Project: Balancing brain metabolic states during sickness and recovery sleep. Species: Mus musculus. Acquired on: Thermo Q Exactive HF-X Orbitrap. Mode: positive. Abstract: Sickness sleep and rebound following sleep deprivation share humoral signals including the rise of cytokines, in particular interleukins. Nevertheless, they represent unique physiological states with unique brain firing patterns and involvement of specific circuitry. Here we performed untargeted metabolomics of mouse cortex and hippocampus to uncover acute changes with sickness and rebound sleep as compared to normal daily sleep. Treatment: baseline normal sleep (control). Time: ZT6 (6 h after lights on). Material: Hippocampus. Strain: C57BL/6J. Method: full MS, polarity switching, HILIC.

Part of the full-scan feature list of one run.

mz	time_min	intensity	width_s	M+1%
182.190	9.39	2.6e5	18	-
110.071	9.41	5.9e6	7	-
214.011	9.41	2.0e6	10	-
210.087	9.41	1.5e6	8	-
79.043	9.41	9.2e5	12	-
157.061	9.41	8.9e5	9	-
168.044	9.41	8.7e5	8	-
219.097	9.41	8.6e5	8	-
516.425	9.41	7.2e5	101	-
309.129	9.41	6.5e5	10	-
228.111	9.41	5.6e5	6	-
106.052	9.41	5.2e5	8	-
294.040	9.41	4.1e5	9	-
176.014	9.41	3.5e5	11	-
230.991	9.41	3.4e5	6	-
107.085	9.41	2.8e5	84	-
149.064	9.43	7.2e5	10	-
150.076	9.43	6.5e5	9	-
559.094	9.43	6.1e5	10	-
212.120	9.43	5.3e5	26	-
395.161	9.43	4.3e5	11	-
324.997	9.43	2.7e5	4	-
176.103	9.45	2.7e6	3	-
212.089	9.45	7.0e5	8	-
330.072	9.45	6.1e5	9	-
340.028	9.45	3.9e5	10	-
384.114	9.47	3.2e6	8	15
306.058	9.47	1.5e6	7	-
249.063	9.47	1.5e6	12	-
335.063	9.47	7.1e5	10	-
212.070	9.47	5.9e5	34	-
325.106	9.47	5.1e5	8	-
241.154	9.47	4.9e5	83	-
139.050	9.47	2.6e5	12	-
159.076	9.49	5.1e6	3	-
164.092	9.49	1.4e6	8	-
195.003	9.49	9.8e5	11	-
184.094	9.49	9.5e5	13	-
482.197	9.49	4.3e5	9	-
172.116	9.49	4.1e5	80	-
278.063	9.49	3.7e5	6	-
252.072	9.49	3.6e5	7	-
122.081	9.50	3.0e6	18	-
458.080	9.50	1.0e6	8	-
164.085	9.50	8.4e5	16	-
271.103	9.50	5.7e5	16	-
338.341	9.50	5.5e5	88	-
250.998	9.50	5.3e5	8	-
212.121	9.50	3.9e5	6	-
430.085	9.50	3.5e5	10	-
231.097	9.52	2.2e6	10	11
302.063	9.52	6.6e5	8	-
284.052	9.52	6.5e5	8	-
190.047	9.52	4.2e5	9	-
248.053	9.52	2.6e5	11	-
97.028	9.54	4.1e6	8	6
347.025	9.54	1.9e6	9	-
497.056	9.54	9.5e5	7	-
176.961	9.54	4.4e5	15	-
263.087	9.54	3.7e5	9	-
139.112	9.54	3.3e5	20	-
508.109	9.54	2.7e5	8	-
245.061	9.56	3.6e6	8	16
649.078	9.56	2.7e6	7	22
84.044	9.56	2.7e6	7	-
176.971	9.56	2.6e6	10	-
205.082	9.56	1.9e6	9	-
113.071	9.56	1.6e6	8	-
342.069	9.56	1.3e6	8	-
671.060	9.56	6.7e5	7	-
177.100	9.56	3.8e5	7	-
403.020	9.56	3.5e5	10	-
264.039	9.56	3.2e5	8	-
709.045	9.56	2.9e5	6	-
362.998	9.56	2.8e5	9	-
69.028	9.56	2.7e5	9	-
378.071	9.58	6.0e5	8	-
501.006	9.58	5.8e5	10	-
327.253	9.58	5.0e5	46	-
227.066	9.58	4.0e5	8	-
70.065	9.58	3.2e5	7	-
259.092	9.58	2.9e5	9	-
124.087	9.60	3.6e6	9	-
190.107	9.60	1.5e6	96	-
152.128	9.60	1.4e6	110	-
336.140	9.60	1.4e6	10	16
106.086	9.60	1.1e6	12	-
144.982	9.60	1.1e6	83	-
345.071	9.60	7.4e5	15	-
207.124	9.60	7.2e5	57	-
193.133	9.60	4.2e5	88	-
365.105	9.60	4.2e5	22	-
293.097	9.60	3.8e5	8	-
246.156	9.60	3.4e5	9	-
231.026	9.60	3.0e5	7	-
253.008	9.60	3.0e5	9	-
95.085	9.60	2.6e5	16	-
97.028	9.62	4.2e6	7	-
214.099	9.62	6.8e5	115	-
884.114	9.62	5.4e5	7	-
265.177	9.62	5.3e5	43	-
544.456	9.62	4.8e5	46	-
114.055	9.62	3.8e5	36	-
420.162	9.62	3.4e5	11	-
236.629	9.62	3.0e5	10	-
349.073	9.62	2.8e5	15	-
218.113	9.63	9.6e5	8	-
212.119	9.63	6.4e5	8	-
156.072	9.63	3.3e5	11	-
313.175	9.63	2.7e5	35	-
112.087	9.63	2.6e5	15	-
582.060	9.65	1.5e6	9	17
360.149	9.65	8.8e5	18	-
212.089	9.65	7.9e5	21	-
156.092	9.65	4.8e5	13	-
241.160	9.65	4.5e5	7	-
542.068	9.65	3.9e5	10	-
140.018	9.65	3.9e5	9	-
140.019	9.65	3.1e5	9	-
771.166	9.65	3.1e5	8	-
98.984	9.67	5.1e6	20	-
223.119	9.67	5.0e6	9	9
140.011	9.67	1.1e6	17	-
157.074	9.67	6.5e5	9	-
260.053	9.67	6.4e5	8	-
638.055	9.67	4.9e5	9	-
488.394	9.67	4.8e5	125	-
255.064	9.67	3.3e5	11	-
568.064	9.67	2.7e5	7	-
800.200	9.67	2.7e5	6	-
121.068	9.69	4.6e6	9	-
171.005	9.69	2.6e6	9	-
224.103	9.69	2.3e6	9	12
188.032	9.69	1.5e6	8	-
242.126	9.69	1.2e6	8	-
112.555	9.69	1.1e6	10	-
95.060	9.69	7.6e5	10	-
121.570	9.69	5.5e5	8	-
93.045	9.69	3.9e5	9	-
179.129	9.69	3.9e5	7	-
176.066	9.69	3.5e5	9	-
263.111	9.69	3.2e5	9	-
248.982	9.69	3.2e5	9	-
192.032	9.69	3.2e5	19	-
165.113	9.69	3.1e5	77	-
182.056	9.69	2.7e5	8	-
125.071	9.71	2.0e6	108	-
191.066	9.71	1.4e6	8	-
102.128	9.71	1.3e6	64	-
262.103	9.71	1.2e6	9	9
210.134	9.71	1.0e6	106	-
212.070	9.71	6.3e5	23	-
848.210	9.71	6.2e5	6	28
270.100	9.71	5.6e5	9	-
240.142	9.71	5.0e5	86	-
452.217	9.71	4.8e5	9	-
192.987	9.71	3.5e5	8	-
138.055	9.73	2.2e6	8	7
144.065	9.73	9.5e5	11	-
126.055	9.73	5.2e5	11	-
625.115	9.73	5.2e5	9	31
405.009	9.73	4.5e5	8	-
96.044	9.73	3.7e5	8	-
168.069	9.73	2.5e5	83	-
819.124	9.73	2.5e5	5	-
277.139	9.75	5.4e6	9	11
608.088	9.75	5.1e6	8	19
249.045	9.75	5.0e6	8	-
204.087	9.75	2.9e6	8	8
84.044	9.75	2.1e6	14	-
186.076	9.75	1.6e6	8	10
630.070	9.75	8.6e5	8	21
234.077	9.75	4.8e5	36	-
168.065	9.75	2.6e5	24	-
426.991	9.75	2.5e5	7	-
176.971	9.77	3.0e6	12	-
251.041	9.77	4.4e5	8	-
245.038	9.77	3.6e5	8	-
290.020	9.77	3.5e5	7	-
127.039	9.77	2.6e5	17	-
384.149	9.78	1.1e6	10	14
324.059	9.78	1.1e6	8	9
615.154	9.78	1.1e6	8	19
282.118	9.78	7.1e5	9	-
241.049	9.78	6.7e5	8	-
148.072	9.78	4.9e5	9	-
239.031	9.78	4.5e5	8	-
215.102	9.80	1.2e6	9	-
450.018	9.80	9.3e5	8	-
112.050	9.80	8.8e5	8	-
506.014	9.80	5.1e5	7	-
198.076	9.80	3.8e5	10	-
639.124	9.80	3.4e5	10	-
560.089	9.80	3.2e5	5	-
136.062	9.82	2.9e6	52	-
855.065	9.82	4.9e5	7	28
427.031	9.82	4.8e5	8	-
697.101	9.84	5.0e6	6	20
776.083	9.84	2.1e6	6	25
235.092	9.84	2.0e6	10	8
